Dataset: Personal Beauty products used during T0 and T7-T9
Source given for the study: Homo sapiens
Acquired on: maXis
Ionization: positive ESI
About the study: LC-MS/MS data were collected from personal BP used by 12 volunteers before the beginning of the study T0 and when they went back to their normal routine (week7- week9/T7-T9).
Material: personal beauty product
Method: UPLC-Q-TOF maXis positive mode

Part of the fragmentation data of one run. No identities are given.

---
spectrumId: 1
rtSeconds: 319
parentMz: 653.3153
peaks:
  153.070: 2800
  190.952: 3955
  195.958: 9999
  208.963: 3244
  213.963: 4267
  244.967: 3554
  293.948: 3110
  323.125: 3867
  341.129: 6132
  342.135: 3645
  359.139: 7421
  382.158: 4665
  441.107: 2932
  532.337: 3244

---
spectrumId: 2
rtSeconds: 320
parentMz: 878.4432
peaks:
  172.946: 5966
  192.962: 5888
  195.961: 5161
  252.899: 7338
  305.112: 8388
  311.180: 4758
  323.122: 7177
  327.095: 7582
  341.128: 9999
  345.132: 5727
  359.129: 6371
  528.340: 5161
  589.256: 8627
  775.460: 8144

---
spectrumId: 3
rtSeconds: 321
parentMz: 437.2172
peaks:
  114.134: 1321
  169.020: 1321
  170.092: 1111
  177.111: 1069
  198.951: 1090
  212.258: 839
  233.232: 859
  243.160: 1111
  247.181: 1216
  336.293: 1132
  357.217: 1153
  357.260: 9999
  358.262: 2264
  361.127: 1006

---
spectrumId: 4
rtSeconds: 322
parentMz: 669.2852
peaks:
  113.965: 3845
  193.917: 6396
  232.965: 3125
  241.124: 9999
  300.161: 4038
  354.985: 3701
  380.117: 5097
  380.183: 3557
  398.136: 4614
  403.129: 3076
  403.224: 3318
  421.147: 2932
  455.061: 3318
  543.291: 3076

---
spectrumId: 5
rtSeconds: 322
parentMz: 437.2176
peaks:
  89.063: 1537
  125.076: 1354
  209.127: 917
  237.125: 1147
  339.255: 1032
  341.125: 1055
  343.141: 1467
  345.117: 803
  357.209: 917
  357.261: 9999
  358.266: 1651
  359.266: 1078
  396.165: 1101
  437.216: 1101

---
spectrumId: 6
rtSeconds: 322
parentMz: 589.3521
peaks:
  103.055: 1752
  117.088: 2212
  120.955: 6406
  193.114: 2489
  210.097: 2673
  256.068: 2350
  279.112: 2212
  284.192: 2074
  286.181: 1843
  289.147: 9999
  290.142: 2212
  336.289: 1889
  342.129: 2856
  586.439: 1659

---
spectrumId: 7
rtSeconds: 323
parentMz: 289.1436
peaks:
  106.086: 4956
  109.098: 4444
  120.957: 7094
  147.118: 3333
  151.995: 2906
  161.062: 9999
  179.067: 5127
  212.119: 3077
  213.116: 2393
  213.157: 6067
  227.202: 4531
  229.151: 2393
  259.169: 3418
  260.178: 4360

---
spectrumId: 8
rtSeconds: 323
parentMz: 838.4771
peaks:
  120.955: 3010
  172.942: 1479
  245.228: 1658
  289.145: 9999
  290.149: 2397
  306.166: 1531
  311.123: 3774
  321.113: 1454
  329.135: 2754
  360.146: 1505
  573.396: 1352
  670.168: 1531
  808.004: 2118
  836.031: 1658

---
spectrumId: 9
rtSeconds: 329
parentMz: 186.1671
peaks:
  84.959: 1701
  109.096: 1611
  112.048: 1550
  114.088: 1367
  122.082: 486
  128.106: 3252
  140.110: 1428
  142.123: 1946
  157.141: 1367
  161.128: 1398
  168.137: 1732
  169.139: 1307
  183.154: 1094
  186.167: 9999

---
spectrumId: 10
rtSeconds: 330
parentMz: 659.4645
peaks:
  220.186: 1387
  244.222: 1466
  269.261: 1254
  291.254: 1866
  320.255: 1040
  323.126: 1040
  335.302: 3947
  336.315: 1600
  393.309: 9999
  393.382: 1546
  394.309: 5571
  395.319: 1360
  420.267: 1227
  503.317: 1200

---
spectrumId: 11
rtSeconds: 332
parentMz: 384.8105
peaks:
  226.219: 2401
  252.163: 1468
  263.199: 3178
  268.261: 2262
  270.176: 3679
  272.247: 1348
  272.702: 2348
  282.181: 1761
  283.179: 1485
  288.185: 1365
  300.183: 7529
  318.198: 2695
  344.153: 1623
  384.811: 9999

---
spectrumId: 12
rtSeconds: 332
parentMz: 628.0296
peaks:
  226.214: 1376
  244.225: 1760
  252.165: 1680
  263.201: 2639
  264.199: 1040
  272.203: 1952
  282.175: 1024
  300.184: 1360
  384.810: 9999
  385.311: 6450
  386.315: 1136
  387.814: 1136
  506.415: 1551
  526.393: 1216

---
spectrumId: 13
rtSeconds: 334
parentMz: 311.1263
peaks:
  85.100: 1423
  142.935: 1987
  185.178: 1390
  201.136: 960
  262.863: 1423
  267.112: 1225
  268.983: 1589
  269.251: 1423
  270.270: 1390
  311.126: 9999

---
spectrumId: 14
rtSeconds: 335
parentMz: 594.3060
peaks:
  142.940: 4780
  188.144: 1570
  233.147: 1678
  289.138: 2846
  292.892: 1570
  306.172: 1533
  311.125: 9999
  329.128: 2153
  347.171: 1606
  349.207: 1606
  390.202: 1460
  450.101: 1935
  550.885: 1570
  570.353: 2226

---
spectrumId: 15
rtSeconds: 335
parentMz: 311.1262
peaks:
  109.101: 2688
  142.934: 5937
  238.849: 1687
  255.042: 2688
  267.252: 2125
  271.055: 2749
  283.236: 2250
  309.206: 4250
  311.129: 9999

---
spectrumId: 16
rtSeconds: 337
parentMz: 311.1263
peaks:
  127.146: 3808
  142.941: 1726
  143.000: 3034
  173.131: 2976
  176.860: 1608
  194.987: 1904
  211.168: 2500
  219.102: 3510
  239.156: 1846
  267.206: 3571
  289.179: 2084
  295.118: 952
  311.129: 9999

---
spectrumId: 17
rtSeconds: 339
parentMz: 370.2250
peaks:
  85.104: 355
  95.084: 245
  109.102: 268
  113.132: 282
  116.912: 217
  139.995: 245
  180.899: 323
  211.207: 397
  240.233: 314
  268.263: 9999
  268.313: 614
  268.960: 323
  269.265: 2331
  290.343: 226

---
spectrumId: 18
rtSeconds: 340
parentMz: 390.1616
peaks:
  99.119: 2539
  149.023: 4807
  201.104: 2153
  215.809: 2693
  231.127: 2461
  253.210: 3808
  270.184: 2153
  287.187: 4960
  288.188: 2230
  307.202: 2614
  349.161: 2153
  367.145: 9999
  385.155: 4846
  390.158: 2153

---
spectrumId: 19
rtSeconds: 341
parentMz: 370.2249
peaks:
  113.064: 254
  113.132: 269
  154.088: 284
  186.153: 245
  199.857: 357
  211.208: 778
  231.178: 303
  232.749: 377
  268.262: 9999
  269.192: 264
  269.266: 1531
  270.272: 235
  282.278: 846
  291.268: 372

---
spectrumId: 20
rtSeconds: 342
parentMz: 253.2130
peaks:
  195.125: 1256
  196.867: 628
  231.217: 1675
  253.212: 9999

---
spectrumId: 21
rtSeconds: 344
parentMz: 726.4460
peaks:
  89.060: 442
  107.070: 7465
  187.027: 2002
  275.259: 9984
  276.263: 1798
  277.261: 584
  292.285: 9999
  293.287: 1634
  297.240: 3850
  355.215: 6240
  356.220: 1664
  372.241: 3989
  373.242: 725
  377.195: 1608

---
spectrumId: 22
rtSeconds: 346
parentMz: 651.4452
peaks:
  89.059: 254
  227.199: 603
  233.247: 308
  275.029: 291
  276.252: 291
  297.150: 270
  297.240: 9999
  298.243: 1680
  300.286: 387
  337.325: 274
  377.193: 291
  378.210: 254
  569.420: 320
  575.378: 1189

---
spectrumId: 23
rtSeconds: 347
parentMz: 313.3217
peaks:
  95.080: 235
  199.902: 199
  211.200: 372
  211.228: 189
  222.078: 245
  224.240: 173
  225.901: 231
  247.964: 202
  268.264: 6669
  269.179: 355
  269.267: 1432
  271.087: 170
  304.310: 196
  313.321: 9999

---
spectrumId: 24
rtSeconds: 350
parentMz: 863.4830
peaks:
  364.314: 202
  385.292: 9999
  386.295: 2220
  387.297: 434
  465.250: 1727
  466.251: 522

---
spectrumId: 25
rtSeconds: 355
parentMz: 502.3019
peaks:
  107.071: 344
  127.144: 380
  133.085: 906
  134.094: 479
  177.112: 698
  195.123: 2301
  196.128: 781
  319.279: 713
  363.310: 9999
  364.312: 1894
  365.314: 458
  407.340: 557
  424.366: 448
  443.264: 370

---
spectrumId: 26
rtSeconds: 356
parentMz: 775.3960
peaks:
  233.076: 1435
  243.161: 1990
  244.162: 2494
  251.082: 1637
  287.189: 4812
  375.238: 3803
  401.259: 5590
  402.263: 1889
  419.267: 2895
  420.276: 1587
  481.215: 9999
  482.217: 4130
  483.214: 2015
  695.431: 2971

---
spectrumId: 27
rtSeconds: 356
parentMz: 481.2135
peaks:
  225.150: 2412
  243.172: 3315
  261.170: 4272
  287.191: 3215
  305.195: 4321
  318.819: 2612
  331.216: 9096
  348.319: 2412
  375.235: 3818
  385.292: 9999
  401.265: 7587
  401.318: 3718
  402.268: 2763
  481.212: 8544

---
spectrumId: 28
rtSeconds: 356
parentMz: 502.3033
peaks:
  89.062: 774
  117.093: 409
  133.087: 916
  169.196: 507
  177.113: 660
  195.123: 1897
  196.126: 611
  325.174: 371
  363.310: 9999
  364.318: 1576
  365.316: 747
  407.338: 1739
  408.334: 518
  424.358: 801

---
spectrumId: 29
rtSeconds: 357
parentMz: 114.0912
peaks:
  96.079: 1903
  114.091: 9999

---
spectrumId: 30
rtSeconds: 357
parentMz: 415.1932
peaks:
  95.047: 1250
  107.071: 1273
  136.922: 4909
  154.933: 1500
  172.941: 2023
  319.289: 1522
  351.147: 3044
  369.159: 9999
  369.215: 1772
  370.167: 1477
  371.193: 1273
  387.173: 4589
  392.177: 3181
  394.209: 1545

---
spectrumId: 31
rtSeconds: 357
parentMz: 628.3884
peaks:
  120.957: 1687
  122.953: 850
  138.969: 837
  190.957: 675
  228.204: 661
  239.205: 607
  317.050: 850
  317.176: 9999
  317.214: 837
  318.175: 1080
  319.177: 850
  335.182: 634
  363.311: 634
  510.311: 607

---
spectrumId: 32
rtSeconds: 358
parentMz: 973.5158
peaks:
  385.289: 4550
  386.294: 1277
  387.297: 708
  412.309: 655
  429.319: 9999
  430.321: 3459
  431.322: 724
  509.271: 1299
  511.266: 527
  531.257: 6913
  532.258: 1682
  533.260: 559
  893.558: 2054
  894.560: 718

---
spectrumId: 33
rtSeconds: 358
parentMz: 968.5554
peaks:
  385.292: 2605
  386.289: 705
  387.300: 314
  407.334: 672
  424.360: 402
  425.368: 321
  429.318: 9999
  430.321: 1344
  430.396: 373
  431.317: 665
  465.245: 665
  505.323: 354
  509.272: 1271
  531.259: 742

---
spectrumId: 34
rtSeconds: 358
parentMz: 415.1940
peaks:
  95.018: 2995
  105.034: 2320
  136.921: 5991
  138.028: 2741
  172.943: 6791
  190.950: 2152
  210.885: 2193
  281.135: 2279
  301.722: 2279
  319.283: 3796
  333.143: 1898
  369.160: 9999
  387.167: 4345
  392.194: 2152

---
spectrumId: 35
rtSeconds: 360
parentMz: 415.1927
peaks:
  135.108: 2175
  136.923: 3964
  139.985: 2597
  154.891: 1999
  156.937: 2210
  319.276: 2632
  319.917: 2351
  333.137: 1999
  335.724: 2140
  351.149: 1999
  369.162: 9999
  370.160: 3755
  387.176: 2280
  412.179: 2070

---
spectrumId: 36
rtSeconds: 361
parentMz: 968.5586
peaks:
  385.291: 1470
  386.296: 410
  408.340: 256
  424.359: 206
  429.207: 235
  429.319: 9999
  430.322: 2163
  431.325: 276
  465.255: 453
  506.329: 211
  509.275: 1306
  510.280: 323
  531.257: 617

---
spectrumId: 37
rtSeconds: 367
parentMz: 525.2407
peaks:
  225.154: 737
  233.074: 1172
  243.163: 1409
  251.081: 1512
  261.177: 737
  269.178: 1379
  287.187: 2391
  331.219: 954
  375.239: 1739
  401.262: 1058
  419.265: 1134
  445.288: 4167
  446.296: 879
  525.240: 9999

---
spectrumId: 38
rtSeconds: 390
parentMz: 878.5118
peaks:
  233.074: 586
  255.172: 460
  283.116: 497
  323.122: 468
  439.311: 446
  752.247: 453
  777.566: 883
  778.559: 653
  781.524: 9999
  782.530: 3510
  783.529: 1440
  861.488: 676
  861.538: 653
  862.477: 497

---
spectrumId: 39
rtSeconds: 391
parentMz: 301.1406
peaks:
  85.933: 2834
  121.115: 2566
  135.997: 2834
  244.203: 2566
  245.068: 2619
  253.156: 3049
  257.154: 3208
  257.246: 2566
  258.169: 2780
  275.144: 2566
  276.257: 3100
  283.263: 3100
  299.108: 2942
  301.144: 9999

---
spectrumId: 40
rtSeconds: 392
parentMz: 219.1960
peaks:
  84.937: 3474
  90.977: 4831
  94.902: 3813
  103.075: 4746
  201.185: 9999
  202.185: 4067
  219.192: 8813

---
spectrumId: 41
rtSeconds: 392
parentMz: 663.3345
peaks:
  151.097: 833
  239.236: 1443
  268.201: 804
  328.101: 878
  383.184: 1503
  435.137: 967
  451.191: 878
  543.386: 1042
  544.383: 1459
  578.529: 1056
  606.026: 1012
  619.465: 1101
  660.339: 923
  663.333: 9999

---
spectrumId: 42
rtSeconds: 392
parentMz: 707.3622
peaks:
  239.245: 1481
  243.129: 1509
  328.209: 1732
  353.216: 1509
  355.280: 1424
  384.211: 2290
  389.221: 1424
  413.189: 1955
  479.211: 3574
  521.169: 1620
  587.407: 1396
  606.425: 2235
  607.427: 3547
  707.358: 9999

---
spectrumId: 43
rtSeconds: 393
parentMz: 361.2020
peaks:
  103.049: 777
  191.114: 946
  203.052: 777
  217.020: 963
  227.172: 1098
  255.235: 1537
  257.265: 929
  281.245: 9999
  282.206: 895
  282.247: 2314
  283.246: 709
  284.180: 777
  284.254: 929
  299.254: 760

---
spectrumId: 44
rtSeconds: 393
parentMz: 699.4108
peaks:
  129.054: 207
  265.163: 204
  271.195: 204
  273.176: 218
  277.290: 314
  281.245: 9999
  282.247: 2131
  282.302: 259
  282.696: 207
  361.200: 1942
  362.203: 588
  697.401: 248

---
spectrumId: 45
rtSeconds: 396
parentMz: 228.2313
peaks:
  77.881: 325
  79.975: 1252
  88.075: 1368
  99.113: 1067
  105.036: 511
  127.108: 1160
  134.162: 1322
  145.932: 1368
  145.954: 1230
  151.038: 2181
  152.039: 1276
  168.114: 975
  205.994: 139
  228.233: 9999

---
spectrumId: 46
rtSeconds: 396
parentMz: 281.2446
peaks:
  99.044: 3249
  127.117: 2834
  149.022: 3916
  205.133: 3916
  281.244: 9999

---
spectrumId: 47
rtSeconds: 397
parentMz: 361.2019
peaks:
  89.068: 1772
  96.999: 1544
  100.124: 2329
  163.075: 1468
  181.078: 1063
  187.093: 1291
  208.048: 1038
  235.259: 1316
  262.184: 1114
  262.261: 1316
  281.246: 9999
  282.253: 1898
  283.250: 1139
  311.785: 1417

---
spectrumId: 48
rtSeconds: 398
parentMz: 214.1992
peaks:
  100.074: 1080
  108.090: 905
  113.086: 920
  114.092: 1416
  125.985: 1007
  128.106: 3415
  129.094: 1197
  142.125: 1722
  143.129: 1095
  156.139: 1124
  157.145: 1328
  209.980: 1139
  210.181: 1036
  214.200: 9999

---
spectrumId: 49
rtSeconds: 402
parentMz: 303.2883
peaks:
  75.044: 5205
  85.100: 9999
  89.058: 7802
  107.070: 8778
  155.171: 3659
  183.106: 6586
  192.047: 2683
  200.192: 2763
  240.230: 2927
  303.292: 7397

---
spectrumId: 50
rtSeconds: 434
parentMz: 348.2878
peaks:
  89.060: 1028
  204.997: 1157
  237.031: 720
  252.155: 1003
  253.125: 1490
  283.173: 1157
  333.296: 1465
  348.291: 9999

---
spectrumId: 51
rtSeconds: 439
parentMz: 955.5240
peaks:
  193.057: 1609
  308.916: 1766
  327.975: 2429
  360.864: 1609
  477.398: 1766
  542.320: 1577
  779.229: 1672
  779.551: 1955
  787.480: 1734
  854.576: 5834
  855.595: 4006
  856.574: 2051
  875.627: 2334
  955.522: 9999

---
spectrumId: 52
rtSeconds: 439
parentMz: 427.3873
peaks:
  151.095: 589
  215.959: 733
  246.998: 769
  274.921: 577
  322.319: 589
  323.690: 673
  324.327: 9999
  325.326: 4301
  378.657: 613
  379.246: 565
  381.176: 625
  405.259: 685
  425.291: 577
  427.383: 1478

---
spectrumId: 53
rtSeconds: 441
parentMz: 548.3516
peaks:
  89.058: 3283
  188.106: 3232
  199.134: 4191
  217.109: 3586
  223.101: 3132
  308.221: 5405
  330.233: 3484
  333.191: 5502
  427.800: 3232
  429.323: 3029
  439.259: 3232
  526.989: 6010
  545.846: 5302
  548.351: 9999

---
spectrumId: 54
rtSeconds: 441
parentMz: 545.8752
peaks:
  90.979: 7948
  144.082: 9999
  226.948: 7050
  243.164: 7050
  276.168: 6923
  352.253: 7309
  353.366: 8202
  502.858: 6537
  505.210: 7821
  507.030: 7050
  535.890: 6923
  537.869: 9486
  538.512: 6537
  543.867: 8334

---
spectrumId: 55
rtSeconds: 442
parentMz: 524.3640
peaks:
  89.065: 3913
  111.116: 3750
  133.088: 9999
  144.075: 3913
  166.987: 3696
  177.120: 8588
  199.162: 4511
  221.140: 6845
  243.151: 4890
  330.746: 3803
  508.518: 4021
  512.866: 3967
  515.346: 7880
  524.372: 4130

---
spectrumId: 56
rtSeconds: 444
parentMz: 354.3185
peaks:
  95.084: 3193
  132.096: 3855
  147.114: 2951
  204.929: 3313
  216.924: 3916
  254.246: 3071
  309.039: 3674
  312.041: 4638
  321.322: 3193
  331.299: 3855
  338.340: 9999
  350.319: 3313
  352.156: 3193
  354.320: 2951

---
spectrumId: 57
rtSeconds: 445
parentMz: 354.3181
peaks:
  90.975: 3989
  96.921: 2440
  97.044: 3691
  103.057: 2500
  113.025: 2798
  113.077: 3691
  144.942: 4582
  169.139: 3452
  179.178: 2976
  225.079: 3034
  266.229: 2678
  331.304: 9999
  338.342: 6132
  354.316: 4702

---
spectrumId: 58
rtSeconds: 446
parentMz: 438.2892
peaks:
  133.086: 674
  144.074: 512
  166.091: 512
  177.111: 566
  188.101: 698
  189.879: 535
  210.118: 861
  232.126: 628
  317.224: 550
  329.187: 690
  329.687: 674
  427.794: 705
  428.308: 550
  438.288: 9999

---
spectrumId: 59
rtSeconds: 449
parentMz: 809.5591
peaks:
  134.107: 281
  141.169: 312
  175.093: 446
  189.039: 381
  220.142: 264
  364.287: 610
  529.343: 260
  649.477: 273
  798.453: 307
  805.601: 454
  806.331: 286
  806.610: 537
  807.609: 281
  809.557: 9999

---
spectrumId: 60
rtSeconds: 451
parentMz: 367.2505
peaks:
  79.075: 4187
  85.103: 3838
  99.116: 3257
  113.135: 3838
  127.155: 4187
  143.000: 2966
  153.103: 3430
  155.183: 3430
  169.191: 4882
  257.119: 2790
  271.192: 3139
  289.196: 3022
  324.327: 9999
  325.327: 3603
